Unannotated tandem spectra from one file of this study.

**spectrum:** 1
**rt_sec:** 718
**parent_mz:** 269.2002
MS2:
x 269.201, int 1000

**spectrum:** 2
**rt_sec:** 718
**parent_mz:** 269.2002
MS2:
x 103.072, int 287
x 104.071, int 212
x 117.090, int 497
x 131.105, int 259
x 144.077, int 273
x 144.949, int 184
x 160.078, int 276
x 167.074, int 195
x 183.103, int 197
x 269.198, int 1000

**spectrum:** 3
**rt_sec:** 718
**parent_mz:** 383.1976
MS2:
x 383.198, int 1000

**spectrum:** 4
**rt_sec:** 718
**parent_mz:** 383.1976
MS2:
x 108.083, int 530
x 132.039, int 384
x 147.102, int 376
x 153.091, int 445
x 198.091, int 643
x 199.086, int 845
x 239.097, int 476
x 367.188, int 360
x 369.177, int 339
x 383.197, int 1000

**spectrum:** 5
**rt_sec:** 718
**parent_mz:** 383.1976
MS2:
x 109.090, int 554
x 110.089, int 680
x 119.066, int 688
x 124.112, int 1000
x 130.062, int 767
x 160.076, int 681
x 172.069, int 948
x 181.096, int 556
x 251.110, int 801
x 265.091, int 737

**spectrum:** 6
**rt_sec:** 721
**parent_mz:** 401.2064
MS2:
x 397.211, int 32
x 401.206, int 1000

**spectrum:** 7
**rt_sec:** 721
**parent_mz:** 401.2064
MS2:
x 119.045, int 499
x 160.075, int 1000
x 161.079, int 430
x 170.055, int 438
x 174.083, int 605
x 197.071, int 616
x 221.075, int 432
x 251.122, int 690
x 252.095, int 397
x 333.143, int 449

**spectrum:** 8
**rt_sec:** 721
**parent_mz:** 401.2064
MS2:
x 122.057, int 268
x 128.990, int 402
x 134.062, int 340
x 135.040, int 320
x 145.084, int 335
x 160.077, int 1000
x 174.049, int 216
x 183.089, int 272
x 205.093, int 505
x 355.188, int 197

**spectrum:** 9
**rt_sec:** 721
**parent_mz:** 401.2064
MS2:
x 107.070, int 336
x 108.082, int 1000
x 109.083, int 333
x 136.110, int 214
x 168.081, int 479
x 201.089, int 299
x 233.116, int 243
x 238.133, int 304
x 289.126, int 361
x 300.141, int 336

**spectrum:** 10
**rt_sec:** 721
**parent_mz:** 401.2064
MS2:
x 106.062, int 285
x 108.081, int 1000
x 187.089, int 246
x 220.107, int 340
x 228.100, int 266
x 233.117, int 286
x 236.139, int 260
x 248.122, int 272
x 257.105, int 410
x 264.103, int 288

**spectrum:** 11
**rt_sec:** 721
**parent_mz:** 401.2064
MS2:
x 135.078, int 312
x 160.074, int 1000
x 161.075, int 447
x 172.077, int 309
x 212.070, int 274
x 236.103, int 244
x 238.119, int 375
x 264.089, int 220
x 266.120, int 275
x 340.146, int 275

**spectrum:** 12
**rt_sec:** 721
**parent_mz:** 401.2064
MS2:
x 111.045, int 391
x 115.051, int 648
x 121.096, int 323
x 133.061, int 330
x 137.056, int 273
x 160.071, int 1000
x 169.083, int 348
x 176.065, int 420
x 210.109, int 270
x 372.198, int 285

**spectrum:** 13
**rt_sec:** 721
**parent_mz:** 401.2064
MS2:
x 108.082, int 1000
x 138.125, int 433
x 142.050, int 350
x 160.073, int 701
x 181.118, int 249
x 246.109, int 409
x 251.089, int 262
x 266.136, int 412
x 344.189, int 446
x 359.130, int 275

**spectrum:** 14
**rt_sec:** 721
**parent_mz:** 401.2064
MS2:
x 122.059, int 365
x 146.064, int 582
x 160.077, int 457
x 182.074, int 470
x 229.105, int 459
x 248.104, int 1000
x 266.108, int 504
x 274.115, int 369
x 281.053, int 395
x 328.152, int 479

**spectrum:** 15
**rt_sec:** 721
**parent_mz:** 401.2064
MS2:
x 133.062, int 458
x 149.052, int 324
x 160.073, int 1000
x 162.076, int 548
x 210.096, int 481
x 232.945, int 402
x 241.133, int 310
x 257.123, int 407
x 267.132, int 326
x 370.152, int 345

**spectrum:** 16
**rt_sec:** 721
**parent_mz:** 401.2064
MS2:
x 117.056, int 389
x 139.077, int 607
x 150.096, int 354
x 159.123, int 444
x 160.069, int 1000
x 169.088, int 342
x 172.072, int 747
x 186.069, int 458
x 285.184, int 446
x 385.186, int 386

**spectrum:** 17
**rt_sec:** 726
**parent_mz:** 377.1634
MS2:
x 377.163, int 1000

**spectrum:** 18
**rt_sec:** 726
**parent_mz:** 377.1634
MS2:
x 130.062, int 1000
x 159.065, int 364
x 170.068, int 353
x 185.084, int 396
x 194.033, int 819
x 196.033, int 444
x 196.062, int 424
x 207.098, int 345
x 272.076, int 647
x 363.163, int 344

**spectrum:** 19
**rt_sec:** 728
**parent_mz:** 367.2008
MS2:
x 365.190, int 100
x 367.201, int 1000

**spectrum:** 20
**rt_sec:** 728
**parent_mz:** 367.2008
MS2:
x 108.079, int 392
x 142.063, int 826
x 144.080, int 1000
x 160.071, int 631
x 172.076, int 501
x 172.112, int 464
x 175.095, int 393
x 180.103, int 676
x 181.102, int 467
x 204.066, int 616

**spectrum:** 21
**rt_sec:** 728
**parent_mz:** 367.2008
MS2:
x 122.093, int 428
x 131.113, int 337
x 132.078, int 435
x 146.097, int 330
x 160.074, int 1000
x 165.081, int 310
x 180.101, int 1000
x 228.115, int 393
x 272.126, int 344
x 353.188, int 337

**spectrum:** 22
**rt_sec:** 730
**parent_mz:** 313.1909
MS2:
x 313.191, int 1000

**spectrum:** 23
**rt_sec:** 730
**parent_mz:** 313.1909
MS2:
x 144.080, int 896
x 156.072, int 497
x 160.073, int 1000
x 165.116, int 400
x 219.091, int 375
x 228.106, int 443
x 252.143, int 370
x 256.143, int 658
x 286.173, int 440
x 311.154, int 425

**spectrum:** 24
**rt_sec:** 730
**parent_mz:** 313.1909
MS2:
x 118.063, int 219
x 122.096, int 356
x 144.080, int 388
x 154.056, int 226
x 160.075, int 1000
x 261.122, int 257
x 272.144, int 309
x 277.143, int 242
x 295.176, int 489
x 313.194, int 721

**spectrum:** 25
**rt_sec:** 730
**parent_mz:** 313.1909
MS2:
x 122.094, int 305
x 142.068, int 250
x 144.081, int 1000
x 145.083, int 301
x 160.078, int 331
x 195.099, int 147
x 242.151, int 184
x 252.134, int 210
x 257.157, int 103
x 286.170, int 285

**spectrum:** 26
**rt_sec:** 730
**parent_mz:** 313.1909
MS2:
x 107.084, int 397
x 148.112, int 397
x 160.076, int 1000
x 173.084, int 485
x 186.087, int 467
x 215.119, int 502
x 251.147, int 450
x 295.181, int 543
x 300.676, int 447
x 306.934, int 382

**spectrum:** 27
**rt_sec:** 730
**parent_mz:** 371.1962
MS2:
x 367.201, int 224
x 368.204, int 63
x 371.196, int 1000

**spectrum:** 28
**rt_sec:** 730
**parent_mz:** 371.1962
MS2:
x 115.053, int 584
x 132.048, int 312
x 132.080, int 391
x 144.078, int 1000
x 158.090, int 574
x 160.076, int 812
x 171.091, int 444
x 232.798, int 674
x 339.164, int 489
x 354.183, int 642

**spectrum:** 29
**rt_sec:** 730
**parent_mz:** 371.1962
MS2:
x 122.097, int 728
x 140.108, int 448
x 144.080, int 657
x 149.074, int 1000
x 246.117, int 537
x 278.115, int 667
x 295.147, int 484
x 353.163, int 585
x 356.195, int 644
x 371.194, int 730

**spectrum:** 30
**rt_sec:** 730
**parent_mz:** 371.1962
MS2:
x 107.070, int 547
x 131.080, int 504
x 141.089, int 534
x 160.073, int 1000
x 186.104, int 468
x 187.085, int 467
x 194.057, int 477
x 211.146, int 476
x 247.123, int 489
x 252.098, int 461

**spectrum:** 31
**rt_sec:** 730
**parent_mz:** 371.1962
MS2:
x 116.049, int 425
x 132.078, int 1000
x 140.112, int 556
x 142.059, int 854
x 144.079, int 933
x 150.086, int 534
x 168.081, int 602
x 223.102, int 692
x 269.127, int 442
x 309.154, int 447

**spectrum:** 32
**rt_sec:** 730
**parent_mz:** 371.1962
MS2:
x 132.031, int 592
x 142.067, int 598
x 143.071, int 1000
x 144.081, int 764
x 160.072, int 744
x 171.093, int 561
x 176.105, int 514
x 196.096, int 686
x 205.062, int 709
x 353.187, int 708

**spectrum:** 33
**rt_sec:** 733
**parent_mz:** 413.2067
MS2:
x 413.207, int 1000

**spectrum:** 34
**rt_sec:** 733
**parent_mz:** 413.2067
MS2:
x 122.096, int 1000
x 123.102, int 412
x 144.076, int 431
x 156.073, int 555
x 232.117, int 430
x 234.086, int 387
x 258.110, int 398
x 281.125, int 479
x 282.128, int 504
x 413.208, int 604

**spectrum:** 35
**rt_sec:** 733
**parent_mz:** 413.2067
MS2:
x 122.095, int 116
x 168.101, int 159
x 180.075, int 150
x 199.082, int 133
x 205.086, int 133
x 247.056, int 118
x 253.093, int 148
x 281.132, int 116
x 282.135, int 110
x 413.206, int 1000

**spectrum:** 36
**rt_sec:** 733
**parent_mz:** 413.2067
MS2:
x 111.097, int 200
x 158.057, int 274
x 168.103, int 124
x 172.103, int 233
x 185.099, int 122
x 325.146, int 140
x 371.195, int 126
x 383.196, int 158
x 384.151, int 125
x 413.203, int 1000

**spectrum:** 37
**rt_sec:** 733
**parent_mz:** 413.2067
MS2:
x 144.076, int 107
x 154.096, int 199
x 178.075, int 144
x 202.084, int 55
x 220.078, int 57
x 249.132, int 68
x 263.147, int 61
x 281.124, int 50
x 333.148, int 145
x 413.206, int 1000

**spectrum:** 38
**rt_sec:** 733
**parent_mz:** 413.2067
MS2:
x 124.108, int 178
x 138.057, int 185
x 138.123, int 141
x 146.094, int 306
x 221.093, int 141
x 228.096, int 156
x 230.064, int 233
x 342.133, int 143
x 411.224, int 351
x 413.202, int 1000

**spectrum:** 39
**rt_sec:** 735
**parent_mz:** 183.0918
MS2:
x 183.091, int 1000

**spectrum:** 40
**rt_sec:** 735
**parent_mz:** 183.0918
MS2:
x 105.065, int 156
x 115.054, int 426
x 116.062, int 83
x 129.060, int 36
x 156.083, int 78
x 158.093, int 81
x 166.029, int 51
x 168.066, int 176
x 170.083, int 37
x 183.089, int 1000

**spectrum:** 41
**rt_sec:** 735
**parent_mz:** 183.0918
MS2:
x 106.061, int 368
x 110.989, int 44
x 115.055, int 1000
x 115.103, int 66
x 116.059, int 45
x 121.101, int 101
x 156.079, int 279
x 183.088, int 924

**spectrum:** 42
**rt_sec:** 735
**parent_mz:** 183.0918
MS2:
x 115.047, int 62
x 128.045, int 64
x 139.035, int 58
x 156.081, int 32
x 157.083, int 33
x 168.063, int 54
x 183.091, int 1000

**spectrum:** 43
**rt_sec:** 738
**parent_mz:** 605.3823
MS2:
x 605.384, int 1000

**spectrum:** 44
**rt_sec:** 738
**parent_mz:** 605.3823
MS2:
x 124.106, int 668
x 135.094, int 697
x 168.137, int 645
x 170.060, int 1000
x 170.090, int 576
x 184.073, int 548
x 194.094, int 632
x 224.134, int 733
x 279.188, int 593
x 450.239, int 580

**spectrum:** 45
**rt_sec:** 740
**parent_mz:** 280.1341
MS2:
x 102.127, int 1000
x 103.130, int 75
x 183.091, int 62
x 253.132, int 79
x 271.262, int 215
x 280.133, int 79

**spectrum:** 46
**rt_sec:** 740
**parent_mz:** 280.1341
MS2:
x 124.115, int 316
x 138.127, int 1000
x 144.081, int 286
x 156.074, int 249
x 179.924, int 285
x 208.111, int 221
x 220.113, int 480
x 234.124, int 574
x 252.135, int 333
x 280.135, int 624

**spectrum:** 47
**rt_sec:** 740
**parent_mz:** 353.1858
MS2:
x 353.185, int 1000

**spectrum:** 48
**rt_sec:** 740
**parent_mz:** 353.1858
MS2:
x 109.086, int 124
x 124.111, int 1000
x 125.113, int 180
x 136.115, int 43
x 156.078, int 50
x 264.133, int 49
x 310.164, int 50
x 338.195, int 56
x 339.181, int 40

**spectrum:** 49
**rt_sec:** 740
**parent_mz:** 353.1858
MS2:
x 108.081, int 68
x 109.089, int 169
x 124.111, int 1000
x 125.115, int 100
x 144.082, int 96
x 158.094, int 74
x 310.166, int 80
x 338.200, int 221
x 339.169, int 79
x 353.188, int 78

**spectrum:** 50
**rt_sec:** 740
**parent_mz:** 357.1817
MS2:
x 106.066, int 489
x 108.080, int 204
x 207.098, int 173
x 213.067, int 201
x 222.087, int 179
x 234.095, int 442
x 236.108, int 175
x 251.121, int 375
x 264.102, int 178
x 339.168, int 1000

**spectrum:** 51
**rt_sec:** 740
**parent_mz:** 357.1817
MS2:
x 120.040, int 695
x 132.080, int 636
x 181.102, int 806
x 208.098, int 524
x 244.081, int 539
x 247.112, int 1000
x 251.117, int 550
x 262.120, int 527
x 313.133, int 824
x 339.166, int 952

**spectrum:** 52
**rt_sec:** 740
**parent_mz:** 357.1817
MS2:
x 142.062, int 619
x 183.070, int 518
x 185.073, int 322
x 196.113, int 377
x 209.080, int 458
x 211.082, int 307
x 251.119, int 870
x 339.164, int 1000
x 340.175, int 522
x 357.183, int 333

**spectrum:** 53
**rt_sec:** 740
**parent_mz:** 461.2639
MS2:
x 461.264, int 1000

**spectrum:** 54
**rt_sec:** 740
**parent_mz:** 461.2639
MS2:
x 109.063, int 381
x 144.080, int 1000
x 145.082, int 386
x 157.147, int 188
x 176.063, int 203
x 196.121, int 342
x 281.200, int 206
x 303.202, int 277
x 323.185, int 231
x 353.216, int 269

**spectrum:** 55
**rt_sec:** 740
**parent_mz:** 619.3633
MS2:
x 615.367, int 127
x 619.363, int 1000

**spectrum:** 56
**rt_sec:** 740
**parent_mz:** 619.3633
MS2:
x 196.117, int 395
x 223.116, int 460
x 237.133, int 421
x 317.157, int 533
x 393.191, int 413
x 407.200, int 831
x 416.171, int 385
x 442.248, int 516
x 459.163, int 1000
x 547.270, int 816

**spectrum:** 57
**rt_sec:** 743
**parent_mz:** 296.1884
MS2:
x 279.185, int 25
x 283.180, int 12
x 287.181, int 19
x 294.176, int 11
x 296.189, int 1000

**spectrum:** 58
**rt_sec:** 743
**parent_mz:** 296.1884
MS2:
x 131.074, int 597
x 158.098, int 612
x 171.098, int 503
x 182.077, int 612
x 186.061, int 684
x 190.088, int 720
x 219.825, int 574
x 252.121, int 734
x 252.158, int 1000
x 266.139, int 941

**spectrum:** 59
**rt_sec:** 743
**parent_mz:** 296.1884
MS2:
x 131.069, int 272
x 143.073, int 387
x 144.078, int 1000
x 146.091, int 292
x 152.070, int 244
x 190.080, int 369
x 200.098, int 248
x 221.112, int 434
x 250.121, int 285
x 263.162, int 403

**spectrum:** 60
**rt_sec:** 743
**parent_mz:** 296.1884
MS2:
x 117.087, int 625
x 118.065, int 1000
x 144.079, int 962
x 158.085, int 587
x 168.079, int 604
x 170.053, int 496
x 181.090, int 575
x 222.116, int 568
x 237.120, int 785
x 268.179, int 494

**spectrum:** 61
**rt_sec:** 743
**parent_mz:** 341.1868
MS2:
x 311.195, int 572
x 313.192, int 367
x 315.186, int 151
x 316.187, int 322
x 317.193, int 151
x 323.191, int 303
x 324.189, int 514
x 325.191, int 193
x 339.188, int 220
x 341.187, int 1000

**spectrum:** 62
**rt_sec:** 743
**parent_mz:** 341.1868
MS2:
x 110.087, int 681
x 136.110, int 612
x 144.080, int 538
x 156.076, int 663
x 162.050, int 618
x 171.058, int 838
x 237.138, int 1000
x 255.146, int 688
x 281.167, int 945
x 295.139, int 482

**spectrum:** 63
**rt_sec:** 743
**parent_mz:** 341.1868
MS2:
x 117.068, int 715
x 132.080, int 542
x 139.070, int 535
x 144.072, int 872
x 222.121, int 920
x 238.140, int 544
x 249.135, int 562
x 281.160, int 657
x 298.133, int 642
x 341.189, int 1000

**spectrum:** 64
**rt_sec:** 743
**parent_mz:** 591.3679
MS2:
x 591.368, int 1000

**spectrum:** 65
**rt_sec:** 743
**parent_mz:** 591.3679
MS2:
x 160.078, int 457
x 168.134, int 1000
x 170.092, int 399
x 184.076, int 616
x 224.131, int 557
x 236.069, int 377
x 294.200, int 301
x 309.158, int 305
x 333.158, int 439
x 591.364, int 294

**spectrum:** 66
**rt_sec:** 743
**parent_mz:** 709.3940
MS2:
x 709.394, int 1000

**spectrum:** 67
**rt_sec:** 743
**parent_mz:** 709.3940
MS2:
x 109.085, int 429
x 124.112, int 1000
x 125.111, int 265
x 155.162, int 167
x 251.154, int 314
x 252.154, int 237
x 338.207, int 416
x 355.197, int 703
x 356.207, int 167
x 548.245, int 131

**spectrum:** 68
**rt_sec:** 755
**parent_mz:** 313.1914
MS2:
x 308.189, int 1000
x 309.189, int 175
x 310.188, int 120
x 311.196, int 363
x 313.191, int 362

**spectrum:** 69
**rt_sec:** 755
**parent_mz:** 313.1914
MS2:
x 110.093, int 495
x 124.111, int 497
x 138.125, int 886
x 144.079, int 1000
x 197.082, int 375
x 222.124, int 461
x 226.113, int 449
x 263.161, int 323
x 266.147, int 947
x 295.178, int 385

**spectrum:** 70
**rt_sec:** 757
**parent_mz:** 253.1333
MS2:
x 253.133, int 1000

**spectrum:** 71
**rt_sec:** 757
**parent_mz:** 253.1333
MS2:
x 140.045, int 208
x 167.058, int 106
x 195.091, int 75
x 197.067, int 168
x 206.079, int 787
x 207.088, int 606
x 208.096, int 79
x 235.122, int 315
x 237.105, int 160
x 253.130, int 1000

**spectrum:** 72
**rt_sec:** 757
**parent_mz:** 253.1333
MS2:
x 129.028, int 135
x 153.066, int 87
x 169.067, int 61
x 205.073, int 136
x 206.082, int 1000
x 207.084, int 441
x 220.102, int 52
x 223.126, int 63
x 236.103, int 74
x 253.136, int 436

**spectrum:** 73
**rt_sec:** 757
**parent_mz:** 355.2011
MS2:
x 355.201, int 1000

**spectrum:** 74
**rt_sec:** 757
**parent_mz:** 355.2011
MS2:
x 107.071, int 91
x 109.090, int 292
x 124.112, int 1000
x 125.113, int 120
x 130.064, int 61
x 144.078, int 100
x 234.091, int 96
x 251.116, int 131
x 311.139, int 63
x 339.176, int 316

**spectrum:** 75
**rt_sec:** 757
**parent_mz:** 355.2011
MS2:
x 108.080, int 97
x 109.089, int 128
x 124.111, int 1000
x 125.114, int 104
x 310.162, int 64
x 337.190, int 47
x 338.195, int 78
x 339.201, int 53
x 355.202, int 114

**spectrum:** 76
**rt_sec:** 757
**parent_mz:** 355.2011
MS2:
x 106.064, int 421
x 124.112, int 1000
x 144.079, int 459
x 234.087, int 376
x 235.085, int 250
x 236.098, int 283
x 247.121, int 207
x 251.123, int 321
x 339.168, int 896
x 340.169, int 370

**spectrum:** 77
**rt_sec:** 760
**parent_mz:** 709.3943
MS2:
x 709.394, int 1000

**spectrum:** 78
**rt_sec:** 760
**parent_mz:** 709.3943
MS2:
x 109.088, int 312
x 124.111, int 1000
x 125.115, int 264
x 135.107, int 325
x 203.094, int 145
x 278.126, int 153
x 310.167, int 151
x 337.176, int 151
x 338.205, int 378
x 355.200, int 552

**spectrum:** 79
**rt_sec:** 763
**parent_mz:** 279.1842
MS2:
x 279.185, int 1000

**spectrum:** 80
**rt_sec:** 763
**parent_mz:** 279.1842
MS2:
x 124.112, int 500
x 138.128, int 1000
x 170.094, int 190
x 206.100, int 174
x 207.104, int 224
x 220.115, int 236
x 222.124, int 208
x 234.121, int 240
x 236.140, int 358
x 279.180, int 575

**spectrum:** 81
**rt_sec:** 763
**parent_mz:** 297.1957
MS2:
x 294.176, int 9
x 295.182, int 47
x 297.196, int 1000

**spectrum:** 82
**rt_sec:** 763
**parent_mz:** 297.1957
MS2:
x 144.080, int 277
x 207.103, int 149
x 208.112, int 135
x 222.128, int 638
x 236.142, int 995
x 237.142, int 286
x 250.155, int 337
x 279.184, int 1000
x 280.189, int 336
x 297.195, int 538

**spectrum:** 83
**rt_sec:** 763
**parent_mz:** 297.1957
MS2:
x 144.080, int 414
x 207.104, int 228
x 221.118, int 253
x 222.127, int 429
x 236.143, int 1000
x 237.145, int 283
x 250.156, int 399
x 279.185, int 882
x 280.186, int 457
x 297.195, int 249

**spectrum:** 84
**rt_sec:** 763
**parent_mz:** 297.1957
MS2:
x 103.070, int 333
x 107.083, int 408
x 134.091, int 252
x 142.067, int 268
x 144.081, int 1000
x 145.121, int 262
x 158.095, int 233
x 172.105, int 333
x 183.122, int 298
x 252.162, int 278

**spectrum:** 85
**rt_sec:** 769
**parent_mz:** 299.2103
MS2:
x 299.211, int 1000

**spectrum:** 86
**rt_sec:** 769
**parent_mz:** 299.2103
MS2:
x 122.088, int 64
x 129.070, int 64
x 131.068, int 61
x 138.126, int 73
x 144.080, int 1000
x 145.089, int 121
x 156.137, int 346
x 185.067, int 68
x 264.164, int 70
x 293.201, int 95

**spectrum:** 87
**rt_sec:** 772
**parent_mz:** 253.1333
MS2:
x 253.133, int 1000

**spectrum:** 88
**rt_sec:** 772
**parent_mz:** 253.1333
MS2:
x 101.046, int 94
x 142.066, int 290
x 170.091, int 175
x 182.080, int 139
x 190.058, int 186
x 206.080, int 1000
x 207.085, int 370
x 220.100, int 176
x 235.121, int 148
x 253.130, int 879

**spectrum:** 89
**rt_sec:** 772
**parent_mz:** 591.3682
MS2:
x 591.368, int 1000

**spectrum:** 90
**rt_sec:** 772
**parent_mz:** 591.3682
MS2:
x 110.098, int 824
x 136.113, int 724
x 155.059, int 550
x 158.093, int 1000
x 166.121, int 527
x 183.084, int 675
x 186.090, int 549
x 357.195, int 531
x 370.195, int 576
x 463.700, int 813

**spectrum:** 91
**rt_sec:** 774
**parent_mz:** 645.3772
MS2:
x 645.379, int 1000

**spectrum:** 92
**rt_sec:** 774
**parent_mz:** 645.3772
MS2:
x 102.055, int 694
x 122.100, int 658
x 124.111, int 792
x 181.085, int 811
x 224.132, int 625
x 493.260, int 655
x 554.350, int 519
x 584.301, int 525
x 613.342, int 1000
x 614.358, int 641

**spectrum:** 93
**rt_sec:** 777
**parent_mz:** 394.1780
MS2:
x 394.177, int 1000

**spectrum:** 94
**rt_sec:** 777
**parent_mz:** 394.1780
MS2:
x 158.090, int 228
x 178.051, int 225
x 220.116, int 252
x 237.146, int 207
x 253.824, int 280
x 267.121, int 191
x 295.134, int 239
x 305.180, int 230
x 320.154, int 232
x 394.174, int 1000

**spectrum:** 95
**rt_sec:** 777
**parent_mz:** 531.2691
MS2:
x 531.269, int 1000

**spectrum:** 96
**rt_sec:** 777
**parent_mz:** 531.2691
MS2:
x 110.095, int 355
x 124.116, int 363
x 162.090, int 479
x 177.058, int 302
x 227.116, int 513
x 255.133, int 222
x 367.197, int 633
x 368.213, int 234
x 369.215, int 1000
x 531.264, int 701

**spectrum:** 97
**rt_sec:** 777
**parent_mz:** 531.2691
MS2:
x 123.072, int 551
x 124.111, int 295
x 125.113, int 337
x 158.089, int 541
x 342.189, int 549
x 368.211, int 330
x 369.213, int 1000
x 370.212, int 487
x 373.166, int 301
x 531.265, int 356

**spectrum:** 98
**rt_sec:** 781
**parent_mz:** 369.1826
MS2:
x 369.182, int 1000

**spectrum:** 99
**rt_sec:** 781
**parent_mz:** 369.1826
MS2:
x 107.045, int 229
x 108.079, int 514
x 122.095, int 339
x 134.059, int 189
x 144.079, int 1000
x 158.093, int 420
x 169.070, int 191
x 207.099, int 213
x 316.169, int 277
x 353.182, int 235

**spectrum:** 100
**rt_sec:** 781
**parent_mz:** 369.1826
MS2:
x 106.066, int 1000
x 107.071, int 546
x 108.079, int 440
x 109.086, int 203
x 143.072, int 153
x 144.081, int 150
x 168.081, int 192
x 170.076, int 154
x 238.079, int 277
x 252.101, int 167

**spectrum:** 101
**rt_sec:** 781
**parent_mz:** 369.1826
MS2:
x 106.067, int 648
x 124.075, int 557
x 130.066, int 466
x 144.079, int 1000
x 195.070, int 637
x 206.092, int 577
x 209.107, int 476
x 214.078, int 534
x 234.113, int 906
x 351.171, int 537

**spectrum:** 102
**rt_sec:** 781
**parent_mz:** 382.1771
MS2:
x 102.128, int 506
x 303.196, int 170
x 308.189, int 1000
x 308.691, int 471
x 311.194, int 410
x 311.695, int 173
x 327.206, int 167
x 353.186, int 179
x 355.201, int 193
x 369.182, int 383

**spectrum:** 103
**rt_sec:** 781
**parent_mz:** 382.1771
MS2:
x 122.095, int 258
x 168.075, int 117
x 172.077, int 149
x 202.089, int 256
x 203.089, int 120
x 216.102, int 142
x 218.114, int 145
x 228.101, int 1000
x 229.103, int 138
x 382.177, int 153

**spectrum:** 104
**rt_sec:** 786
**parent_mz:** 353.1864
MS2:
x 353.186, int 1000

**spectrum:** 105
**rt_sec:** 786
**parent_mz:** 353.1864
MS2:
x 109.087, int 145
x 124.111, int 1000
x 125.114, int 112
x 144.081, int 116
x 169.086, int 86
x 192.101, int 93
x 220.114, int 120
x 224.128, int 67
x 338.195, int 81
x 353.183, int 82

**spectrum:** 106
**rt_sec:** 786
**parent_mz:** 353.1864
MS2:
x 144.081, int 1000
x 145.087, int 468
x 195.061, int 461
x 209.119, int 459
x 223.120, int 460
x 247.126, int 547
x 276.135, int 270
x 280.131, int 711
x 292.152, int 487
x 338.163, int 373

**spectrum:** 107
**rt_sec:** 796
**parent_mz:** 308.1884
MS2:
x 297.197, int 158
x 298.199, int 31
x 303.197, int 88
x 304.194, int 16
x 308.189, int 1000

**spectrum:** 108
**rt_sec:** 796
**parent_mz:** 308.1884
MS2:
x 158.097, int 501
x 184.075, int 233
x 207.100, int 241
x 229.127, int 274
x 249.131, int 465
x 256.149, int 221
x 257.160, int 644
x 278.174, int 270
x 287.167, int 384
x 308.188, int 1000

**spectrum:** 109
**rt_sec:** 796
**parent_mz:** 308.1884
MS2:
x 109.099, int 415
x 111.081, int 1000
x 156.078, int 431
x 158.094, int 998
x 194.093, int 431
x 220.108, int 485
x 242.126, int 859
x 249.142, int 433
x 257.155, int 775
x 308.186, int 704

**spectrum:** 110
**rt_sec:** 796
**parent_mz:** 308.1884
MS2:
x 111.081, int 661
x 136.115, int 592
x 144.079, int 750
x 156.080, int 785
x 170.095, int 646
x 190.101, int 780
x 237.141, int 1000
x 250.114, int 763
x 278.178, int 672
x 308.187, int 958

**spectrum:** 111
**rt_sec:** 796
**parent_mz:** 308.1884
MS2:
x 110.100, int 256
x 122.094, int 249
x 144.080, int 1000
x 158.096, int 227
x 210.121, int 228
x 236.133, int 449
x 238.151, int 242
x 254.133, int 258
x 264.131, int 441
x 282.145, int 245

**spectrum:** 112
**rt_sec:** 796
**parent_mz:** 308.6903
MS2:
x 308.690, int 1000

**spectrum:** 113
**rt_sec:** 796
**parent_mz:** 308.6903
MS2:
x 111.081, int 564
x 124.109, int 392
x 129.068, int 240
x 136.110, int 309
x 143.070, int 290
x 144.079, int 518
x 158.096, int 1000
x 184.074, int 297
x 210.119, int 246
x 308.689, int 382

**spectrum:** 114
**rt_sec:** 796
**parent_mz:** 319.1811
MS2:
x 108.081, int 104
x 122.095, int 111
x 148.072, int 86
x 156.076, int 143
x 160.074, int 81
x 170.094, int 74
x 172.069, int 114
x 194.098, int 107
x 204.089, int 108
x 319.177, int 1000

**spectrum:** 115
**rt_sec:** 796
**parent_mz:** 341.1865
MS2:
x 134.095, int 366
x 144.079, int 241
x 145.085, int 256
x 154.972, int 188
x 193.080, int 186
x 200.089, int 201
x 220.108, int 335
x 236.107, int 272
x 281.167, int 267
x 341.185, int 1000

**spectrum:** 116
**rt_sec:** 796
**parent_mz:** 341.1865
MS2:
x 119.091, int 315
x 144.078, int 307
x 173.081, int 383
x 181.088, int 352
x 194.090, int 251
x 255.164, int 294
x 308.144, int 490
x 312.136, int 276
x 322.192, int 370
x 341.184, int 1000

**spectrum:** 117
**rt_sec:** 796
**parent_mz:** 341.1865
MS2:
x 105.053, int 349
x 136.110, int 518
x 195.099, int 542
x 200.089, int 445
x 220.105, int 407
x 231.105, int 427
x 235.091, int 339
x 236.145, int 771
x 264.141, int 1000
x 323.177, int 647

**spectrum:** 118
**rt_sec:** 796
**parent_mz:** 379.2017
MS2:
x 379.201, int 1000
